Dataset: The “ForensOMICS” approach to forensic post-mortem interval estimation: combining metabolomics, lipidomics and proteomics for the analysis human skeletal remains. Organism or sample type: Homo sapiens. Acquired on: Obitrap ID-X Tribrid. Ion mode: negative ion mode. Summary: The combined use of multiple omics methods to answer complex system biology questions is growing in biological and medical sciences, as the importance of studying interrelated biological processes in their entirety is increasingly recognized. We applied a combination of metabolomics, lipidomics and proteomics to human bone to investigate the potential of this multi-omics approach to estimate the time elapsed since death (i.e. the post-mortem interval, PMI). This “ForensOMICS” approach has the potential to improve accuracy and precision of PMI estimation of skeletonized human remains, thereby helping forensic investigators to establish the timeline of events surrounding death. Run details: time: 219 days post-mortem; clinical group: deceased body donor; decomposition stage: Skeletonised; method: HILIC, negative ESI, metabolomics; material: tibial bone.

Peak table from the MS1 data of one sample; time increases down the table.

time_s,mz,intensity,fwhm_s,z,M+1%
224,487.414,8.5e4,6,1,35
224,355.282,5.0e4,6,-,-
224,1007.672,3.8e4,7,1,65
224,553.329,3.2e4,9,-,-
224,955.188,2.9e4,8,1,93
224,455.351,2.7e4,10,-,-
225,990.630,3.7e4,8,-,-
225,710.423,6.3e4,6,1,32
226,354.278,1.5e5,6,-,-
226,559.471,1.1e5,31,1,45
226,509.455,7.8e4,7,1,28
226,623.414,5.9e4,44,-,-
226,1103.620,4.1e4,9,1,48
226,778.410,3.7e4,6,-,-
226,638.472,3.1e4,7,-,-
226,794.516,3.0e4,6,1,70
226,1147.615,2.9e4,5,-,-
226,989.627,7.5e4,5,-,-
226,742.544,6.2e4,5,1,49
226,440.315,5.3e4,6,1,45
226,731.329,4.6e4,9,-,-
226,1129.642,4.1e4,7,1,97
226,549.450,4.0e4,6,-,-
226,835.612,3.2e4,11,-,-
226,650.366,2.9e4,16,-,-
226,672.416,2.9e4,6,-,-
227,412.121,5.7e4,23,1,31
227,531.424,4.4e4,5,1,38
227,534.378,6.2e4,6,-,-
227,361.124,4.3e4,28,-,-
227,1074.645,2.7e4,5,-,-
228,809.471,8.3e4,7,-,-
228,524.349,2.9e4,8,-,-
229,519.407,9.1e4,5,-,-
229,712.483,5.8e4,7,-,-
229,551.368,4.4e4,5,-,-
229,580.456,4.0e4,5,-,-
229,763.481,3.2e4,7,-,-
229,380.294,1.1e5,6,1,37
229,505.330,5.6e4,5,1,42
229,703.451,2.9e4,9,-,-
230,632.454,1.4e5,7,1,35
230,1054.712,1.1e5,6,1,66
230,685.465,9.9e4,7,-,-
230,1100.718,9.2e4,6,1,63
230,791.512,6.5e4,6,1,56
230,890.423,5.8e4,6,-,-
230,810.473,5.0e4,6,-,-
230,550.482,3.6e4,16,-,-
230,1168.704,3.3e4,8,1,70
230,1090.689,1.6e5,5,1,66
230,451.339,1.4e5,17,-,-
230,754.449,1.3e5,7,1,42
230,557.503,1.1e5,8,1,37
230,696.497,7.1e4,7,-,-
230,1117.708,7.0e4,6,1,67
230,927.533,3.0e4,9,-,-
230,1139.730,2.8e4,2,-,-
230,816.418,2.7e4,6,-,-
231,575.467,8.7e4,4,1,48
231,822.436,8.4e4,6,-,-
231,1161.612,4.5e4,14,1,72
231,748.431,3.7e4,9,-,-
231,716.443,3.7e4,7,1,41
231,745.427,3.7e4,8,-,-
231,738.425,3.7e4,6,-,-
231,488.321,2.9e4,42,-,-
232,821.491,8.1e4,7,1,52
232,809.433,6.3e4,6,-,-
232,743.430,3.8e4,6,-,-
232,1199.615,3.1e4,6,-,-
233,753.534,1.0e5,5,1,62
233,644.328,8.2e4,6,1,38
233,411.382,5.3e4,7,1,33
233,409.367,1.2e5,16,1,36
233,554.359,1.1e5,8,1,35
233,368.258,8.4e4,6,-,-
233,722.486,5.2e4,6,1,46
233,398.304,4.9e4,5,1,27
233,452.342,4.6e4,17,-,-
233,569.404,3.9e4,12,-,-
233,561.417,3.6e4,6,-,-
233,676.433,2.9e4,9,-,-
233,629.371,2.9e4,33,-,-
233,775.486,2.7e4,6,-,-
233,744.424,2.7e4,7,-,-
234,750.543,1.1e5,7,1,26
234,1197.611,8.5e4,6,1,78
234,712.316,5.2e4,8,-,-
234,519.326,4.3e4,13,-,-
234,875.575,3.2e4,6,-,-
234,810.436,3.1e4,8,-,-
234,468.329,3.0e4,12,-,-
234,615.521,2.9e4,6,-,-
234,1078.637,1.3e5,8,1,58
234,1175.626,9.6e4,16,1,93
234,566.245,6.9e4,7,1,44
234,682.488,4.7e4,12,-,-
234,454.265,4.6e4,6,-,-
234,642.540,3.8e4,5,-,-
